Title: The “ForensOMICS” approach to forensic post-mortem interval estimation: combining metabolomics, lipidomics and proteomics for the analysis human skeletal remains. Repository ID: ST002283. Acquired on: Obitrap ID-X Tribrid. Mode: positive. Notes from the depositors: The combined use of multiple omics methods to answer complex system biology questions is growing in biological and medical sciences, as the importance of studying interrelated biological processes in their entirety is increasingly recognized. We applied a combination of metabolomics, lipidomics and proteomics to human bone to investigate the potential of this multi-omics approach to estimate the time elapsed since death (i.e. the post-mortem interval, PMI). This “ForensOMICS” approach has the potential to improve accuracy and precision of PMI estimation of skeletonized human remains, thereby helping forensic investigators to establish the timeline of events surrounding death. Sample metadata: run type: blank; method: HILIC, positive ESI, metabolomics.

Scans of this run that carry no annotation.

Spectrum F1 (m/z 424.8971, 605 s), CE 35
mz: [82.9171, 87.9190, 90.9764, 130.9696, 133.0853, 220.9337, 239.1479, 254.8851, 288.9211]
intensity: [263, 289, 999, 278, 332, 639, 320, 267, 896]

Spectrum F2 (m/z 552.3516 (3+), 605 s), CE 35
mz: [148.3714, 148.9091, 173.4616, 217.7869, 261.1224, 303.7027, 346.6162, 370.1690, 393.3439, 416.9648, 513.2935, 535.4568, 706.2666, 973.3570]
intensity: [551, 471, 999, 574, 601, 770, 587, 702, 550, 652, 660, 851, 649, 676]

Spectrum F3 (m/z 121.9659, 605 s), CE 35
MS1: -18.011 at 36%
mz: [54.0492, 78.9889, 90.8920, 93.0571]
intensity: [519, 413, 436, 999]

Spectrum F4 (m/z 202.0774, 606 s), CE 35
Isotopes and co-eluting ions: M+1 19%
mz: [60.0742, 63.0518, 69.9969, 81.0393, 102.0907, 202.0773]
intensity: [40, 33, 35, 32, 49, 999]

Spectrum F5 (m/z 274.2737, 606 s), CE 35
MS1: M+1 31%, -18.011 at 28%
mz: [65.2456, 69.8754, 76.4080, 99.5478, 102.4336, 126.8729, 136.7482, 173.4578, 173.4666, 175.2245, 232.4206, 270.3629, 274.2737]
intensity: [117, 113, 127, 149, 106, 139, 121, 563, 155, 117, 130, 122, 999]

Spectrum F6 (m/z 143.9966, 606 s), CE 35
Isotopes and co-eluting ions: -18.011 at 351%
mz: [70.9769, 72.0805, 82.8930, 87.0755, 97.0571, 98.0962, 105.0164]
intensity: [627, 944, 734, 678, 689, 999, 629]

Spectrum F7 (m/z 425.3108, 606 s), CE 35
mz: [90.9763, 150.8601, 207.2283, 220.9338, 272.1308, 288.9213, 400.7932, 401.7822]
intensity: [999, 198, 226, 638, 181, 567, 233, 210]

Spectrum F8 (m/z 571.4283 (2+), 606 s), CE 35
mz: [126.0963, 133.0855, 173.0152, 173.4549, 173.4641, 177.1119, 233.7359, 341.6911, 343.9628, 349.6941, 638.1816, 717.1387, 1026.7439, 1114.9067]
intensity: [325, 756, 309, 821, 999, 426, 360, 367, 462, 407, 425, 382, 445, 425]

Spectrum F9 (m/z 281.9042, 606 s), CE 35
mz: [58.0091, 73.0282, 73.8778, 90.9764, 175.1314]
intensity: [539, 619, 453, 999, 554]

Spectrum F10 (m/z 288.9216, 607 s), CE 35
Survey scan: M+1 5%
mz: [57.0697, 69.0473, 90.9763, 94.0667, 171.1374, 171.2217, 184.9623, 220.9341, 287.2238]
intensity: [232, 65, 999, 58, 176, 72, 57, 295, 65]

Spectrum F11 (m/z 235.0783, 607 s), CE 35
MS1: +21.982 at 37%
mz: [64.8588, 65.1509, 70.1424, 74.4174, 86.0962, 102.4357, 107.5280, 127.4319, 160.6749, 173.4571, 173.4646, 177.4872, 235.0784]
intensity: [512, 414, 455, 488, 806, 480, 417, 449, 497, 999, 497, 450, 991]

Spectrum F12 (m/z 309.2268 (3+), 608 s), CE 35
mz: [148.1416, 151.7903, 153.7129, 171.6479, 173.4551, 173.4627, 221.2447, 297.5629, 327.6488, 456.8098, 473.9848, 676.3281, 731.3135, 835.9750]
intensity: [637, 635, 573, 546, 957, 999, 699, 696, 796, 691, 733, 684, 727, 797]

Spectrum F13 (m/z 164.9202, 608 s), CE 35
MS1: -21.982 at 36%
mz: [50.4285, 55.3783, 56.4537, 62.9815, 70.2081, 70.7731, 75.4821, 110.2596, 164.9202]
intensity: [632, 681, 586, 795, 657, 653, 642, 646, 999]

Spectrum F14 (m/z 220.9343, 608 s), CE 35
mz: [89.3252, 90.9763, 113.2695, 172.1015, 173.4557, 173.4646, 189.5424]
intensity: [180, 999, 184, 175, 564, 376, 189]

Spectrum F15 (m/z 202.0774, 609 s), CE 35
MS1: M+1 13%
mz: [62.9458, 68.9159, 102.0912, 202.0773]
intensity: [36, 38, 51, 999]

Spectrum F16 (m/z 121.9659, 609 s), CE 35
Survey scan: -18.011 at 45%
mz: [83.9217, 93.0569]
intensity: [662, 999]

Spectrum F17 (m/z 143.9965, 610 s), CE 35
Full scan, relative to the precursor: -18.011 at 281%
mz: [65.9133, 98.0961, 112.1256, 117.9674, 140.1149, 142.1608]
intensity: [627, 999, 664, 605, 641, 668]

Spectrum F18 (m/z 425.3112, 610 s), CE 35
mz: [79.0326, 90.9763, 142.8443, 146.0817, 220.9339, 288.9222]
intensity: [218, 999, 260, 235, 623, 772]

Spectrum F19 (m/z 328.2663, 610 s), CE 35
mz: [61.9132, 64.9551, 75.0259, 78.9618, 89.0595, 93.0364, 97.8941, 98.9839, 117.0729, 133.0855, 202.7931, 248.0402, 249.7992, 304.2302]
intensity: [208, 207, 622, 205, 429, 999, 210, 489, 340, 608, 233, 214, 219, 481]

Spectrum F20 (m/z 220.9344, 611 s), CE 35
mz: [53.0079, 90.9762, 108.0025, 141.0352]
intensity: [268, 999, 302, 275]

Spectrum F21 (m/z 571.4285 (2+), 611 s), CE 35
mz: [108.5924, 111.6341, 127.3641, 131.5610, 133.0853, 173.4552, 177.1114, 183.4415, 221.1374, 300.8944, 462.9787, 551.5310, 618.9227]
intensity: [318, 286, 278, 299, 999, 733, 452, 340, 472, 493, 408, 429, 428]

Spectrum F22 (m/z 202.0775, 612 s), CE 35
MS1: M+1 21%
mz: [58.9699, 75.9710, 77.0013, 92.9413, 102.0909, 202.0773]
intensity: [31, 33, 31, 35, 41, 999]

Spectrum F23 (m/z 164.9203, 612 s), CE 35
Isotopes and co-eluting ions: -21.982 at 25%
mz: [50.3588, 54.3497, 59.7603, 61.2145, 67.1275, 84.4483, 84.8479, 115.7333, 115.7628, 121.5053, 144.7083, 157.8387, 164.9202]
intensity: [802, 936, 745, 751, 999, 886, 766, 906, 897, 915, 833, 925, 880]

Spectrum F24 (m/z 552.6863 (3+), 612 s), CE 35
mz: [147.3393, 147.3483, 147.3574, 147.3654, 147.3735, 147.3827, 173.4614, 302.4732, 505.5533, 535.4548, 637.8212, 810.3527, 843.9334, 976.0086]
intensity: [581, 660, 999, 842, 700, 424, 723, 453, 451, 664, 488, 466, 452, 494]

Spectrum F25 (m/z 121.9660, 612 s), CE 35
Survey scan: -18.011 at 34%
mz: [66.8837, 93.0569, 93.9298, 94.0139]
intensity: [574, 999, 657, 594]

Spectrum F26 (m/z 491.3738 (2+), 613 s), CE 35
mz: [147.3344, 147.3523, 147.3618, 147.3718, 173.4571, 173.4647, 220.9340, 226.4876, 230.8959, 288.9214, 329.8903, 354.1352, 446.5781, 666.5728]
intensity: [230, 465, 321, 252, 394, 254, 654, 249, 224, 999, 226, 275, 258, 341]

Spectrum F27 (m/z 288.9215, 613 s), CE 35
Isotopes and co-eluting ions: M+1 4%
mz: [57.0697, 89.9071, 90.9764, 171.1375, 187.8834, 198.1935, 220.9342]
intensity: [249, 75, 999, 193, 71, 64, 290]

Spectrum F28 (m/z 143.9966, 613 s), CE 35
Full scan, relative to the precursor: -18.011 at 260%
mz: [69.0205, 73.9843, 98.0964, 109.1327, 111.9624]
intensity: [769, 770, 956, 741, 999]

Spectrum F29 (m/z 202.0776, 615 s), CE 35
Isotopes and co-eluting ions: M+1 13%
mz: [54.9460, 64.0309, 77.9896, 80.0686, 102.0910, 116.9218, 187.0499, 202.0772]
intensity: [27, 34, 29, 27, 56, 34, 31, 999]

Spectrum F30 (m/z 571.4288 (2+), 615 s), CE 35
mz: [116.5473, 133.0856, 144.3392, 173.4544, 173.4636, 174.4916, 178.1146, 197.5380, 224.2608, 330.4439, 378.5649, 423.4712, 435.3483, 565.2322]
intensity: [169, 737, 173, 399, 999, 229, 191, 254, 211, 229, 246, 250, 237, 278]

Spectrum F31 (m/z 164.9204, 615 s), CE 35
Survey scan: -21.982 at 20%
mz: [60.1890, 60.1906, 62.9815, 79.5086, 90.3114, 97.7438, 98.6331, 134.3446, 142.3987, 147.3422, 147.3503, 147.3609, 147.3707, 147.3790]
intensity: [477, 533, 714, 461, 480, 473, 472, 507, 626, 449, 735, 999, 636, 549]

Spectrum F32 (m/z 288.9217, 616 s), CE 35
mz: [57.0696, 90.9763, 158.8748, 171.1379, 187.2048, 220.9342]
intensity: [254, 999, 76, 257, 81, 232]

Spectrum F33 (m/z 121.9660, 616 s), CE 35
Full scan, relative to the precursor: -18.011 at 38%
mz: [64.9656, 93.0571, 95.0210, 106.0648, 109.1050]
intensity: [827, 999, 791, 753, 758]

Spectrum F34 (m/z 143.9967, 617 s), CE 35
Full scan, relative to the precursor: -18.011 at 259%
mz: [72.0803, 72.9623, 88.0564, 98.0962, 124.9737]
intensity: [999, 536, 559, 791, 685]

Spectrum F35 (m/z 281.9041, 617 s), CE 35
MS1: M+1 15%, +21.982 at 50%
mz: [64.8740, 67.7253, 70.1811, 70.2223, 79.4165, 86.7623, 90.9764, 139.2649, 173.4602, 183.1190, 277.7393]
intensity: [278, 263, 274, 281, 272, 273, 599, 258, 999, 291, 331]

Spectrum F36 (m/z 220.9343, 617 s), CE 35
mz: [63.0766, 65.4751, 85.4491, 90.9763, 98.4283, 116.5625, 164.5026, 166.8645, 173.4595, 177.4086, 203.6028]
intensity: [157, 151, 169, 877, 145, 173, 166, 186, 999, 169, 145]

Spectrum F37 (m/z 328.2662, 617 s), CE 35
mz: [75.0258, 89.0594, 93.0363, 98.9839, 109.9790, 110.9907, 115.0564, 117.0727, 133.0855, 283.1742, 304.2295]
intensity: [670, 660, 999, 778, 290, 272, 310, 628, 273, 695, 328]

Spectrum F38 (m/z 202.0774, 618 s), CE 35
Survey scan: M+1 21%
mz: [70.9754, 89.0756, 102.0910, 108.0810, 120.1629, 202.0773]
intensity: [34, 34, 70, 31, 35, 999]

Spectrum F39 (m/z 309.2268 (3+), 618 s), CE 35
mz: [173.4535, 173.4626, 179.8919, 218.0175, 228.4226, 233.3522, 312.4334, 334.8412, 383.6389, 526.5234, 698.4810, 775.7603, 814.9025, 911.6767]
intensity: [451, 999, 211, 253, 225, 245, 260, 258, 263, 275, 235, 256, 261, 275]

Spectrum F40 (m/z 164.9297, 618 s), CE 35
mz: [50.4589, 61.3643, 61.8830, 62.4491, 62.5558, 65.4743, 80.2848, 107.2938, 113.0085, 119.4290, 123.3454, 129.6010, 144.1981, 164.9290]
intensity: [768, 851, 768, 781, 738, 758, 762, 816, 714, 848, 756, 769, 855, 999]

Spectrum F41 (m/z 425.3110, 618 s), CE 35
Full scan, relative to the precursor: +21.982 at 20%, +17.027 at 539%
mz: [85.9694, 87.9975, 90.9764, 115.1248, 136.8613, 220.9342, 288.9211]
intensity: [177, 195, 999, 172, 199, 536, 465]

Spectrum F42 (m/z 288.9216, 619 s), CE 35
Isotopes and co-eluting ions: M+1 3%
mz: [57.0697, 61.0501, 90.9763, 93.9963, 96.1059, 171.1375, 220.9340]
intensity: [199, 69, 999, 70, 71, 274, 264]

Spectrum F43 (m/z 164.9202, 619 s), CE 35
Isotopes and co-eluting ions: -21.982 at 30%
mz: [50.4576, 51.4475, 58.3597, 62.9816, 75.3896, 79.6766, 87.2998, 90.9777, 104.6144, 147.3315, 147.3405, 147.3491, 147.3579, 147.3675]
intensity: [401, 344, 344, 377, 341, 373, 336, 336, 334, 376, 584, 668, 999, 649]

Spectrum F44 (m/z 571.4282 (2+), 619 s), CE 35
mz: [133.0855, 157.4419, 163.2533, 173.4610, 186.5392, 219.2739, 229.9233, 239.3006, 331.0652, 392.7049, 492.7363, 620.8303, 655.8563, 839.6033]
intensity: [138, 102, 87, 999, 103, 89, 92, 100, 94, 111, 100, 108, 111, 104]

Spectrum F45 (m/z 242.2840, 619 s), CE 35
mz: [59.0010, 82.8985, 138.0283, 177.9314, 208.1623, 242.2837]
intensity: [119, 127, 134, 127, 140, 999]

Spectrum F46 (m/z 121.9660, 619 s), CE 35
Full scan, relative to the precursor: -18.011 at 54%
mz: [55.9896, 57.4421, 61.7845, 77.1971, 95.1269, 109.6368, 117.7282]
intensity: [920, 885, 987, 832, 998, 917, 999]

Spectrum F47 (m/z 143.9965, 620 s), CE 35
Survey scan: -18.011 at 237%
mz: [58.0851, 59.9881, 72.9248, 87.9049, 98.0962]
intensity: [768, 810, 713, 706, 999]

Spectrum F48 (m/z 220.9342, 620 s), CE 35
mz: [54.0556, 70.9686, 73.0300, 76.0365, 90.9763, 115.0937, 153.8325]
intensity: [150, 136, 132, 146, 999, 159, 184]

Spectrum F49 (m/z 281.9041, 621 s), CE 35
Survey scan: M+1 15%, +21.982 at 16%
mz: [74.1149, 74.3949, 86.4667, 90.9763, 147.3007, 147.3080, 147.3441, 147.3530, 147.3616, 147.3721, 147.3800, 168.3687, 173.4613, 201.4669]
intensity: [342, 328, 335, 652, 343, 327, 635, 999, 696, 558, 376, 376, 632, 454]

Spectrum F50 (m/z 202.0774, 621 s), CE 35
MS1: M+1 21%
mz: [54.9007, 58.0649, 60.9211, 202.0773]
intensity: [35, 46, 36, 999]

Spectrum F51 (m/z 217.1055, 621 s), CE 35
mz: [80.9476, 91.9737, 109.1166, 139.0154, 151.9260, 155.0695, 217.1047]
intensity: [999, 130, 137, 139, 132, 199, 416]

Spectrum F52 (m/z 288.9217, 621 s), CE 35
mz: [57.0697, 60.9418, 88.0201, 90.9764, 99.8771, 105.1090, 126.8760, 171.1377, 220.9342]
intensity: [154, 80, 66, 999, 67, 71, 75, 214, 316]

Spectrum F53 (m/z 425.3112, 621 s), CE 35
mz: [74.0280, 79.0089, 90.9763, 148.1243, 201.0822, 220.9341, 388.7433]
intensity: [209, 261, 999, 256, 228, 637, 282]

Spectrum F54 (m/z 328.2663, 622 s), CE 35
mz: [73.0282, 75.0259, 89.0595, 93.0363, 98.9841, 117.0728, 133.0853, 145.8437, 203.8965, 266.9385, 269.9581, 283.1740]
intensity: [412, 591, 758, 999, 658, 310, 509, 324, 292, 337, 290, 453]

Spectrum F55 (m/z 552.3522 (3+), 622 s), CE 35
mz: [173.4605, 181.4398, 243.1509, 246.0604, 271.4688, 275.0263, 294.0666, 437.3397, 462.8321, 465.5250, 535.4557, 650.0460, 723.5625, 1476.3833]
intensity: [999, 382, 476, 358, 348, 361, 370, 353, 371, 445, 475, 391, 397, 464]

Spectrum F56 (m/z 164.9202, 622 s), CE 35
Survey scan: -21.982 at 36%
mz: [50.3303, 51.4057, 52.9969, 62.9815, 71.3100, 72.1304, 75.9942, 91.4444, 119.3872, 121.3250]
intensity: [573, 508, 641, 999, 604, 586, 660, 580, 633, 780]

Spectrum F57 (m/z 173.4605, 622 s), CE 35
mz: [52.7176, 53.7985, 59.8771, 61.5863, 62.9606, 73.9064, 84.4025, 116.6658, 136.6731, 140.5842, 163.1591, 173.4637]
intensity: [361, 368, 412, 412, 394, 387, 413, 416, 452, 389, 413, 999]

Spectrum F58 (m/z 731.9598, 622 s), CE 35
mz: [89.0571, 89.0600, 90.0640, 109.9196, 133.0862, 134.0659, 175.8274, 441.6721, 541.3469, 718.3345]
intensity: [294, 999, 295, 270, 595, 302, 286, 339, 315, 314]

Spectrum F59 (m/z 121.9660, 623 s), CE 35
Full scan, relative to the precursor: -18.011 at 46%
mz: [52.9477, 62.9290, 94.0649, 111.0801]
intensity: [735, 999, 962, 641]

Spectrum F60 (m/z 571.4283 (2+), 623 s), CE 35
mz: [108.2289, 109.6205, 133.0853, 147.1266, 160.7641, 164.9195, 173.4622, 188.8604, 211.7218, 344.1998, 371.2024, 554.2922, 891.7357, 948.5475]
intensity: [171, 215, 999, 263, 231, 263, 797, 264, 267, 303, 315, 339, 328, 349]

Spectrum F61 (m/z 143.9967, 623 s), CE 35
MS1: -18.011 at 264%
mz: [55.8607, 56.3852, 72.0805, 95.7107, 100.6496, 104.3744]
intensity: [777, 772, 999, 777, 758, 944]

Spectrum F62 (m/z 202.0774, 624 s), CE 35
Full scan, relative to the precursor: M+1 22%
mz: [52.0383, 55.0319, 101.8920, 138.8548, 178.0275, 202.0773]
intensity: [30, 31, 32, 36, 35, 999]

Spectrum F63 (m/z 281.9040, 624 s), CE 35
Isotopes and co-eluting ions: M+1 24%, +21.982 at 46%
mz: [59.9977, 77.0227, 90.9764, 130.9858, 142.1562, 265.2175]
intensity: [478, 467, 999, 426, 431, 568]

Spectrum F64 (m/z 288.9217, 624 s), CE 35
mz: [57.0697, 90.9763, 171.1375, 220.9344]
intensity: [189, 999, 300, 214]

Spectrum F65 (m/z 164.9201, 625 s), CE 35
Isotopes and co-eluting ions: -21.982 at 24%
mz: [52.0091, 100.1064, 153.8092, 159.0062]
intensity: [962, 866, 921, 999]

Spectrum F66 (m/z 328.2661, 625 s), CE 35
mz: [75.0259, 76.0545, 85.9943, 89.0593, 93.0363, 98.9839, 117.0725, 133.0857, 246.1059, 283.1747, 304.2299]
intensity: [633, 276, 265, 686, 999, 647, 376, 425, 316, 579, 400]

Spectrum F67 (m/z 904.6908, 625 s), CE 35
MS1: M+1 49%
mz: [142.8502, 143.0847, 181.8264, 193.8185, 209.1580, 261.0060, 334.2119, 360.2848, 492.3299, 590.5109, 604.0313, 637.0702, 657.0450, 859.9827]
intensity: [611, 697, 650, 819, 790, 839, 908, 911, 942, 934, 889, 892, 964, 999]

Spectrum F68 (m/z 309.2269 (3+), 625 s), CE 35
mz: [119.4795, 135.6489, 153.8556, 173.4618, 182.0941, 201.8794, 215.3870, 223.3302, 264.8372, 365.4597, 403.7882, 407.5461, 409.3593, 439.6219]
intensity: [157, 189, 202, 999, 186, 206, 198, 238, 236, 230, 260, 201, 234, 252]

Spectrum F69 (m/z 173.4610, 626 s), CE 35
mz: [75.9014, 83.0576, 109.9097, 116.0640, 121.1129, 166.9270]
intensity: [776, 744, 805, 856, 797, 999]

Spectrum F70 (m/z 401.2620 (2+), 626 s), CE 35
mz: [89.0595, 119.4515, 139.2605, 151.1384, 173.4597, 174.1622, 258.3211, 301.4835, 381.9997, 414.2886, 505.0250, 623.9111, 670.3511, 790.3379]
intensity: [287, 246, 246, 266, 999, 320, 329, 311, 322, 306, 385, 346, 328, 305]

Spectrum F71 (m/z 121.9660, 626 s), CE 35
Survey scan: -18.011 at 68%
mz: [59.0568, 83.8889, 93.0571]
intensity: [589, 645, 999]

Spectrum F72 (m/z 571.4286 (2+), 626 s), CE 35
mz: [133.0855, 147.3481, 147.3578, 147.3665, 147.3760, 157.4279, 173.4580, 177.1121, 177.5242, 251.2863, 310.7111, 398.7516, 548.4131, 579.6949]
intensity: [661, 763, 888, 678, 468, 406, 999, 510, 430, 524, 496, 487, 560, 567]

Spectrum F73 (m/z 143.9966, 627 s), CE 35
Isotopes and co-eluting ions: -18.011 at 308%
mz: [86.9361, 87.9634, 89.0433, 98.0963]
intensity: [689, 636, 764, 999]

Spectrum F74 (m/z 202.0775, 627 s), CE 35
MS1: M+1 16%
mz: [66.9288, 91.9033, 147.1787, 156.8404, 202.0773]
intensity: [32, 32, 36, 33, 999]

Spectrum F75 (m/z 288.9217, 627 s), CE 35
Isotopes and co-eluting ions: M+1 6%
mz: [57.0697, 74.8823, 90.9763, 97.0823, 169.1431, 171.1376, 220.9342]
intensity: [261, 73, 999, 84, 90, 289, 270]

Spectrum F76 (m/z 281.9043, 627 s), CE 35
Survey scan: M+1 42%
mz: [60.5270, 68.2400, 69.8241, 89.3299, 90.9764, 94.4215, 94.9212, 97.3335, 127.7755, 157.0692, 173.4552, 173.4641, 187.3455, 230.5376]
intensity: [394, 319, 341, 301, 730, 323, 294, 292, 342, 327, 999, 962, 326, 377]

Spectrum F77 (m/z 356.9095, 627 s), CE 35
mz: [63.9066, 90.9764, 108.0577, 123.9394, 156.8191, 178.1887, 220.9339, 225.7572, 288.9210, 296.2947]
intensity: [206, 999, 213, 191, 200, 198, 972, 188, 332, 479]

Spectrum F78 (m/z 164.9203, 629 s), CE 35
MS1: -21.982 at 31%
mz: [53.9258, 58.0377, 62.9815, 81.9924, 92.0122, 105.0921, 117.8372]
intensity: [820, 846, 700, 999, 759, 777, 844]

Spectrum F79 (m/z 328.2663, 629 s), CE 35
mz: [75.0258, 89.0593, 93.0363, 98.9835, 117.0725, 133.0858, 304.2305]
intensity: [559, 324, 999, 659, 475, 309, 301]

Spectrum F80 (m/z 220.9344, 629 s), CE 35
mz: [64.0607, 76.9449, 79.9698, 90.9764, 188.2409, 203.2399, 209.2194]
intensity: [160, 168, 140, 999, 155, 158, 183]

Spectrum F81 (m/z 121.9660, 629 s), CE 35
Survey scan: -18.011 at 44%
mz: [55.9048, 80.0494, 84.0684, 94.0649]
intensity: [711, 865, 767, 999]

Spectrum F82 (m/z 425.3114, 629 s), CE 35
mz: [90.9764, 124.0342, 169.2173, 201.1435, 216.0397, 220.9338, 288.9215]
intensity: [999, 217, 215, 243, 240, 359, 336]

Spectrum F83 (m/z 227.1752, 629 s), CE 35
mz: [81.9472, 90.9764, 93.0818, 100.1117, 111.0796, 209.1634, 224.2191, 227.1758]
intensity: [58, 999, 51, 407, 72, 68, 67, 122]

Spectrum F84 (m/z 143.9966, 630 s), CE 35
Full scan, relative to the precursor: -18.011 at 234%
mz: [72.0805, 75.0862, 84.9595, 98.0959, 103.9490, 122.1483]
intensity: [829, 657, 734, 999, 701, 645]

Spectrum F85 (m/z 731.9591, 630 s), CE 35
mz: [89.0599, 121.0088, 130.1514, 133.0863, 248.1996, 319.0274, 322.3572]
intensity: [999, 421, 445, 700, 463, 471, 595]

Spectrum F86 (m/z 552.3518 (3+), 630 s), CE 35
mz: [147.3492, 147.3579, 147.3665, 147.3754, 173.4565, 173.4632, 267.4389, 269.0923, 295.2764, 373.0572, 535.4573, 540.1851, 1433.3251, 1499.8782]
intensity: [601, 800, 761, 519, 431, 425, 450, 394, 453, 380, 999, 433, 519, 517]

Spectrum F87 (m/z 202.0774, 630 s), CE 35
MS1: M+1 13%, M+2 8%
mz: [74.8791, 102.0910, 130.0618, 198.2131, 202.0772]
intensity: [34, 44, 37, 37, 999]

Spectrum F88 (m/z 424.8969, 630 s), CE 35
mz: [89.0594, 90.9762, 108.0959, 195.1217, 220.9339, 239.1481, 285.8688, 288.9213, 298.3571]
intensity: [455, 999, 270, 330, 799, 424, 253, 637, 254]

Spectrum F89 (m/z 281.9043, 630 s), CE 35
mz: [90.9762, 107.9874, 110.0712, 204.1711, 217.2072, 279.1505]
intensity: [999, 348, 445, 452, 356, 417]

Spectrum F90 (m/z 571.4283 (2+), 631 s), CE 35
mz: [133.0856, 147.3462, 147.3562, 147.3655, 147.3743, 173.4615, 177.1115, 190.7071, 240.3760, 257.5797, 275.1560, 361.6995, 362.5781, 417.7710]
intensity: [862, 570, 999, 485, 490, 929, 688, 447, 453, 432, 486, 429, 440, 572]

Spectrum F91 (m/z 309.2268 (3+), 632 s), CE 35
mz: [139.5451, 173.4603, 212.4177, 217.0611, 218.8175, 237.8739, 276.8392, 277.2163, 311.3231, 313.0305, 419.3135, 589.4069, 599.6693, 684.1079]
intensity: [423, 999, 401, 417, 383, 448, 432, 503, 516, 556, 479, 496, 524, 510]
